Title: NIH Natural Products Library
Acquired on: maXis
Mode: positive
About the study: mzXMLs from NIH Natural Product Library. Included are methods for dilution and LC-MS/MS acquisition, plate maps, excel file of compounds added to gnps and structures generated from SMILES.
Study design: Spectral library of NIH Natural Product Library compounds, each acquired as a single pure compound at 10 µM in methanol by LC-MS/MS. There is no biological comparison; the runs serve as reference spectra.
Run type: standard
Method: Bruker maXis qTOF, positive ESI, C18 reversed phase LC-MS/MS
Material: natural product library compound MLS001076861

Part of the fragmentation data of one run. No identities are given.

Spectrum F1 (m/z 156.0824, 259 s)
strong (>30%): 141.074 128.058
medium (5-30%): 132.855

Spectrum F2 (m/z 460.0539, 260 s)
strong (>30%): 250.103 233.075 210.959 208.959 191.117 180.963 160.075 148.074
medium (5-30%): 235.065 211.964 209.960 192.123 187.087 182.961 174.091 158.057 149.080 134.060

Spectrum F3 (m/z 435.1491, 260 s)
strong (>30%): 433.171 363.087 189.122 189.104
medium (5-30%): 365.093 364.095 348.076 319.073 279.923 215.071 207.034 203.042 190.114 189.020 187.087 159.047 141.015 109.053

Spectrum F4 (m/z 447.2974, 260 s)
strong (>30%): 447.292
medium (5-30%): 379.086 363.084 361.076 342.190 341.126 333.887 329.183 325.036 323.960 297.348 294.766 261.222 130.048

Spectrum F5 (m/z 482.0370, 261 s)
strong (>30%): 482.035 480.038 299.062 298.065
medium (5-30%): 480.079 379.148 349.099 316.081 300.055 299.862 297.798 238.103 225.099 223.954 207.086 167.090 167.067 115.987

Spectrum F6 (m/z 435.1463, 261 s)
strong (>30%): 433.174 363.086 189.022
medium (5-30%): 364.093 348.065 345.081 332.898 320.069 308.090 293.091 292.072 216.066 207.031 191.119 189.096 173.089 160.078 134.062

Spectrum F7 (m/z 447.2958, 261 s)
strong (>30%): 447.293
medium (5-30%): 445.276 392.131 379.113 373.707 363.095 348.054 345.082 333.967 315.982 296.162 274.884 274.165 241.216 218.090 191.119 181.063 157.095

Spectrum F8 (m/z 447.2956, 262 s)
strong (>30%): 447.293
medium (5-30%): 445.300 376.999 363.066 313.168 305.047 303.824 291.008 259.083 212.108 211.960 209.917 206.943 191.113 185.047 177.017 173.007 132.981

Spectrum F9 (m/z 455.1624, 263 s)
strong (>30%): 250.099 233.077 217.095 216.116 208.959 191.119 180.963 174.088
medium (5-30%): 377.428 310.224 258.907 237.039 236.898 192.124 161.073 160.076 148.073 140.139

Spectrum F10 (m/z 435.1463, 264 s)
strong (>30%): 364.090 363.088
medium (5-30%): 349.068 348.062 333.042 320.071 207.027 201.055 189.102 189.018 137.024
weak (<5%): 345.076 321.067 319.058 309.043 292.074 208.030 202.029

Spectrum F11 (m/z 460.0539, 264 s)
strong (>30%): 457.329 284.170 250.110 234.070 216.116 213.101 209.173 208.960 208.110 191.116 182.964 180.977 174.108 160.004 146.057 140.120 133.082 118.063

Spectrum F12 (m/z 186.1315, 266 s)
strong (>30%): 141.074 120.950 118.962 101.950 99.061
medium (5-30%): 129.074 117.062

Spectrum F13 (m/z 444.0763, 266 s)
strong (>30%): 192.122 191.119
medium (5-30%): 368.240 353.020 340.020 308.956 287.063 234.121 227.125 208.964 185.839 181.966 173.828 165.102 160.077 148.074 133.061 103.050

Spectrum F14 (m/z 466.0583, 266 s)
strong (>30%): 451.153 393.203 348.105 323.999 247.855 233.018 230.893 213.105 145.051 133.089
medium (5-30%): 374.865 356.153 350.128 274.053 266.839 228.934 214.096 212.979

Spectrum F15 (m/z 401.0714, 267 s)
strong (>30%): 210.957 208.962 191.116 182.965 180.964
medium (5-30%): 401.071 271.063 266.027 240.981 217.088 212.967 211.958 186.809 175.040 160.075 155.046 147.060 102.047

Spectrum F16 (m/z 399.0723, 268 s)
strong (>30%): 210.958 208.959 191.119 182.960 180.964
medium (5-30%): 368.760 251.089 248.864 234.073 209.966 193.093 182.915 170.116 148.075 117.113 102.045 101.041 96.032

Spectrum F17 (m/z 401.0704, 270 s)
strong (>30%): 210.958 208.959 191.120 182.961 180.965 102.049
medium (5-30%): 327.895 298.884 217.103 211.958 192.122 152.959 148.072 147.058 144.064 133.052 130.042 118.158

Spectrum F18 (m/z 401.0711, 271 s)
strong (>30%): 210.960 208.961 191.117 182.962
medium (5-30%): 401.075 399.003 211.968 209.962 192.122 190.995 183.967 180.965 148.073 130.041 102.047 97.009
weak (<5%): 146.059 101.988

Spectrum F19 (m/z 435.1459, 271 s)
strong (>30%): 364.087 363.091 345.076
medium (5-30%): 433.170 418.135 377.104 365.091 362.829 349.069 348.058 347.056 321.057 320.068 319.059 300.086 263.094 191.030 134.055

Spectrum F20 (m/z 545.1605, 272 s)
strong (>30%): 265.085 165.067 162.055
medium (5-30%): 434.846 357.112 336.122 311.119 283.035 260.897 237.095 208.064 202.110 200.044 172.035 163.054 120.046 112.060 110.061

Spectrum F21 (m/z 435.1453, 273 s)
strong (>30%): 364.093 363.089
medium (5-30%): 433.154 418.143 408.163 365.093 348.062 347.063 345.077 335.056 322.071 320.061 305.047 212.944 197.790 189.017 176.047 130.930

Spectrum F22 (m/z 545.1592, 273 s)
strong (>30%): 337.132 336.120 310.103 265.083 239.070 190.051 162.054 134.058
medium (5-30%): 352.867 346.818 304.925 261.092 226.864 218.037 172.082 165.087 163.060 153.028

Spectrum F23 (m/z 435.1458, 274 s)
strong (>30%): 363.088
medium (5-30%): 364.089 348.062 347.057 346.081 345.073 331.060 320.070
weak (<5%): 366.089 365.095 347.068 335.055 324.068 309.039 247.967 207.034 189.017 173.083

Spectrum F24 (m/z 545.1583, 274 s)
strong (>30%): 266.087 265.085 239.071 190.047 189.068 162.056
medium (5-30%): 391.170 384.819 324.885 311.101 274.913 238.049 220.116 212.059 181.103 163.063 160.077 152.074

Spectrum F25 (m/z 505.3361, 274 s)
strong (>30%): 505.338
medium (5-30%): 474.886 466.058 441.140 429.278 403.164 391.678 379.054 344.864 339.162 323.287 322.096 292.906 279.117 265.174 173.070 157.140 133.974

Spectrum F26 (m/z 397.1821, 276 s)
strong (>30%): 259.103 240.103 208.956 184.046 155.016 145.042 112.077 103.990
medium (5-30%): 379.334 357.222 357.128 242.910 242.103 231.036 202.861 152.111 129.975 115.121

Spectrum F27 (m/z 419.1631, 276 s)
strong (>30%): 419.163 349.098 335.055 319.192 313.366 301.229 290.931 264.048 262.089 254.927 215.055 194.032 188.921 182.079 155.019 151.038 135.004 125.027

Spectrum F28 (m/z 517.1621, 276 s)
strong (>30%): 515.266 389.236 336.119 319.118 293.081 265.087 255.894 239.066 234.092 225.096 180.065 169.106 166.049 165.066 162.056 143.007 129.092 128.956

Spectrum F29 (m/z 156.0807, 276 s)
strong (>30%): 156.081 128.061 127.049
medium (5-30%): 128.106

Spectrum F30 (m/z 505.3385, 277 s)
strong (>30%): 505.337
medium (5-30%): 483.290 447.303 441.140 371.245 371.137 316.903 298.864 278.901 241.158 218.934 197.100 155.083 146.063 107.961 100.080 99.112
weak (<5%): 428.462

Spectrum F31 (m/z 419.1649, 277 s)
strong (>30%): 419.162
medium (5-30%): 299.876 290.901 286.060 285.881 279.104 268.018 267.018 263.094 262.101 262.072 229.067

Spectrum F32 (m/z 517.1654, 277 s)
strong (>30%): 310.107 290.083 265.089 241.090 239.070 237.093 228.065 216.775 209.089 198.042 195.076 190.051 177.065 162.055 148.044 123.120 110.057 100.096

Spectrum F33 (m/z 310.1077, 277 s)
strong (>30%): 239.072 186.054
medium (5-30%): 239.116 238.888 200.005 197.066 182.058 181.074 178.078 176.071 168.082 167.085 157.887 153.065 141.069 128.002 115.059 105.036

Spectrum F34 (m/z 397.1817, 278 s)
strong (>30%): 240.102 155.017 130.085
medium (5-30%): 241.113 205.968 198.054 184.972 184.091 184.042 156.021 141.971 135.004 131.092 114.901 113.071 112.075 112.050 108.070

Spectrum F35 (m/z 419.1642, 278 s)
strong (>30%): 419.160
medium (5-30%): 411.782 408.907 399.783 371.241 356.034 308.093 267.044 262.085 258.895 247.952 240.111 226.874 224.896 209.033 192.919 139.109

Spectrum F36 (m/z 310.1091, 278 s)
strong (>30%): 239.071 177.071 165.074
medium (5-30%): 273.062 266.089 240.076 236.024 222.186 222.037 197.066 195.076 183.082 174.908 167.080 164.990 155.081 153.067 137.028

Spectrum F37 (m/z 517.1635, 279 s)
strong (>30%): 515.414 421.021 325.043 317.920 310.098 291.094 266.089 265.093 239.076 237.092 232.915 174.056 166.052 162.056 155.103 139.053 133.084 111.064

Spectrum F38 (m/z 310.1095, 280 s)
strong (>30%): 239.069 177.072
medium (5-30%): 266.034 240.076 219.031 212.872 198.068 196.070 194.071 183.080 181.063 169.068 166.079 165.076 153.064 149.061 141.997 141.073

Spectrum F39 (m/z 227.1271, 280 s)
strong (>30%): 209.105 138.968 136.948 123.112 109.099 95.088
medium (5-30%): 182.063

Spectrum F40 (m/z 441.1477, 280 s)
strong (>30%): 431.008 365.100 355.066 317.842 286.969 284.879 270.110 258.927 242.888 240.071 210.099 202.042 174.054 166.936
medium (5-30%): 166.083 158.154

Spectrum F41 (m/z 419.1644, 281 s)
strong (>30%): 419.161
medium (5-30%): 414.439 328.306 323.681 313.137 266.040 263.088 262.087 255.960 226.185 215.917 207.064 201.079 184.956 184.040 155.014 150.945 130.080

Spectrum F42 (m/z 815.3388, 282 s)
strong (>30%): 420.172 419.162 317.974
medium (5-30%): 749.081 715.997 595.280 579.809 471.090 446.326 442.141 441.140 366.920 355.208 277.146 244.825 222.910 219.105 168.046

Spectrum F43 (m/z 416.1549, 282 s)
strong (>30%): 360.989 321.211 315.127 291.033 288.867 281.089 267.060 263.165 263.094 247.025 240.106 233.082 231.084 222.949 191.934 167.010 134.062 130.082

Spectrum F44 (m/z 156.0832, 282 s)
strong (>30%): 156.080 154.064 128.060
medium (5-30%): 117.064 97.021

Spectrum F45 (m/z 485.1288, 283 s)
strong (>30%): 403.166 354.020 350.102 349.104 346.840 333.076 268.855 250.173 214.105 213.051 211.912 206.062 193.055 179.038 162.101 159.049 135.939 132.988

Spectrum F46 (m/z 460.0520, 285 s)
strong (>30%): 233.073 210.963 208.959 191.117 182.961 174.091 148.076
medium (5-30%): 350.065 250.101 234.086 209.963 202.039 192.118 181.973 180.965 161.080 157.035 130.046

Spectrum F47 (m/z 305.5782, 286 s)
strong (>30%): 296.991 265.079 230.987 205.988 197.099 189.123 186.018 183.991 175.089 165.036 164.027 160.077 159.069 148.078 146.060 142.125 139.034 118.069

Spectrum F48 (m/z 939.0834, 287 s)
strong (>30%): 482.034 480.035 238.096 213.101
medium (5-30%): 483.035 481.038 239.100 214.106
weak (<5%): 298.066 232.114 231.114 160.854 158.104

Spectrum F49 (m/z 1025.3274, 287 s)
strong (>30%): 513.172 468.167 467.161 146.061
medium (5-30%): 557.146 515.169 514.172 482.038 310.105 266.088 265.089 258.095 230.110 204.066 201.104 186.057 175.087 162.058

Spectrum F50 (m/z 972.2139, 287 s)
strong (>30%): 460.053 458.055 250.101 191.119
medium (5-30%): 462.052 461.059 459.058 251.102 250.169 233.073 211.959 210.961 208.960 192.123 148.078
weak (<5%): 249.921 183.198 176.806

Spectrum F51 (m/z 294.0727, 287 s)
strong (>30%): 265.022 238.037 234.110 230.014 222.073 217.001 209.104 200.008 189.003 184.006 176.084 172.987 172.012 166.034 165.064 131.051 110.113 95.071

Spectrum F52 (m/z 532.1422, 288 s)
strong (>30%): 468.164 467.160 348.395 333.071 265.084 204.068 201.099 197.069 186.055 175.091 160.077 159.059 146.063
medium (5-30%): 442.106 424.080 310.110 261.050 147.055

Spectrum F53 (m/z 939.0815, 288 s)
strong (>30%): 482.035 480.037 238.096 213.101
medium (5-30%): 483.037 481.039 239.100 214.104
weak (<5%): 485.018 484.034 231.113

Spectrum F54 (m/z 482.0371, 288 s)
strong (>30%): 238.094 213.100
medium (5-30%): 480.044 460.096 350.115 299.004 298.066 288.042 272.073 239.099 236.072 215.839 214.104 210.961 191.118 183.069 118.893 118.147

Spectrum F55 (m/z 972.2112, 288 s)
strong (>30%): 460.053 458.053 250.101 233.076 191.118
medium (5-30%): 461.063 459.052 278.026 252.093 251.104 235.077 210.957 208.959 192.120 149.075
weak (<5%): 519.976 462.059 276.083

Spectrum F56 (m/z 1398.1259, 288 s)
strong (>30%): 482.035 480.036 213.101
medium (5-30%): 483.039 481.040 238.095 214.103
weak (<5%): 484.038 239.101 231.110

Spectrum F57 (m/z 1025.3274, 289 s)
strong (>30%): 514.171 513.170 480.034 468.164 467.164 204.065 175.086 147.058 146.062
medium (5-30%): 515.174 513.976 511.982 496.141 482.031 380.114 333.061 265.088 229.095

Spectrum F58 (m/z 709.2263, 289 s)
strong (>30%): 238.096 213.100
medium (5-30%): 483.042 482.034 481.041 480.037 231.109 214.103
weak (<5%): 514.007 496.007 365.028 299.046 278.130 233.081 210.955 210.185 189.112 185.148

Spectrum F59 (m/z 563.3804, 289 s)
strong (>30%): 563.376
medium (5-30%): 296.046
weak (<5%): 561.391 534.299 519.149 516.017 503.429 486.059 445.288 421.899 367.023 354.754 312.018 263.100 259.247 255.003 148.078 146.058

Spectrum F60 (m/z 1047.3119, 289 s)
strong (>30%): 536.156 535.148
medium (5-30%): 932.900 564.153 551.123 537.155 534.047 461.079 334.081 333.086 320.067 292.127 277.159 254.101 213.095 198.070 197.065 165.855

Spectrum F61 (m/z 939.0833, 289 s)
strong (>30%): 238.097 213.100
medium (5-30%): 482.033 481.038 480.036 239.100 231.113 214.105
weak (<5%): 483.036 216.116 208.935

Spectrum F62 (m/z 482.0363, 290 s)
strong (>30%): 239.096 238.096 213.099
medium (5-30%): 325.066 292.042 254.059 251.187 250.181 240.095 236.088 231.114 216.116 214.105 213.037 188.084 184.978 184.075 161.137

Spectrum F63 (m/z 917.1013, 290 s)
strong (>30%): 460.048 458.054 250.101 233.077 191.117
medium (5-30%): 794.228 789.989 678.042 677.987 461.053 459.077 453.944 251.101 235.069 210.957 208.959 192.122 160.081

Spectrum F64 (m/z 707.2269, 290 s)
strong (>30%): 482.036 480.041 238.094 213.100
medium (5-30%): 533.950 516.021 483.038 481.051 481.021 475.732 474.179 289.060 250.175 240.117 239.105 214.101 192.127 187.907

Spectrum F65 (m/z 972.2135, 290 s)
strong (>30%): 482.034 296.042 250.103 208.962 192.123 191.115
medium (5-30%): 746.745 529.255 483.029 480.031 461.048 460.061 349.198 286.154 256.100 247.109 210.960 176.933

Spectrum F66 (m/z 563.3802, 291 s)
strong (>30%): 563.379
medium (5-30%): 490.426
weak (<5%): 546.365 523.511 390.190 387.244 372.949 371.248 362.852 311.034 298.043 297.050 296.046 280.037 275.138 256.072 238.105 140.085

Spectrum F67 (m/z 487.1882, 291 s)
strong (>30%): 393.449 261.117 250.173 239.107 230.100 213.090 191.127 184.077 175.088 146.059 145.044 123.056
medium (5-30%): 227.846 200.074 172.129 162.984 162.103 147.057

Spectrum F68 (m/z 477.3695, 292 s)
strong (>30%): 250.180
medium (5-30%): 475.294 393.117 371.874 347.924 346.259 344.904 335.926 252.183 251.178 243.102 238.100 237.969 214.105 213.095 116.945 115.987 113.990

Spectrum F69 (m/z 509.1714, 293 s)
strong (>30%): 509.167 467.163 374.061 354.091 307.011 305.078 230.105 223.047 220.855 215.081 209.105 197.069 185.048 182.052 162.055 155.029 150.100 146.067

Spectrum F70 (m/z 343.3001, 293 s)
strong (>30%): 241.241 240.232 218.946 183.163 171.018 166.170 113.146 112.094 95.094
medium (5-30%): 329.100 301.063 278.918 272.001 242.944 240.265 238.925 186.038 129.081

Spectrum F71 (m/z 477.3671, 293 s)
strong (>30%): 343.918 304.880 283.112 251.181 250.178 238.089
medium (5-30%): 390.245 367.092 363.197 322.869 322.043 278.031 251.014 248.068 244.118 220.891 219.945 197.908

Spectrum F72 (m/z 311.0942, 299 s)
strong (>30%): 239.071
medium (5-30%): 311.093 240.074 238.059 211.070 210.067 197.060 183.079 181.064 177.071 176.063 169.068 166.076 165.071 153.069 152.062 141.070 137.022

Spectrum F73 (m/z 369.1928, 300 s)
strong (>30%): 326.977 296.187 256.107 241.086 240.111 226.916 217.223 206.875 203.971 185.108 167.075 144.080
medium (5-30%): 312.099 268.115 256.987 237.003 225.108 157.023

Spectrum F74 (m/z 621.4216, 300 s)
strong (>30%): 621.416
medium (5-30%): 619.395 618.401 594.367 589.187 550.364 535.211 472.937 449.937 433.175 411.039 391.174 378.799 377.823 319.914 199.091 188.098 124.036
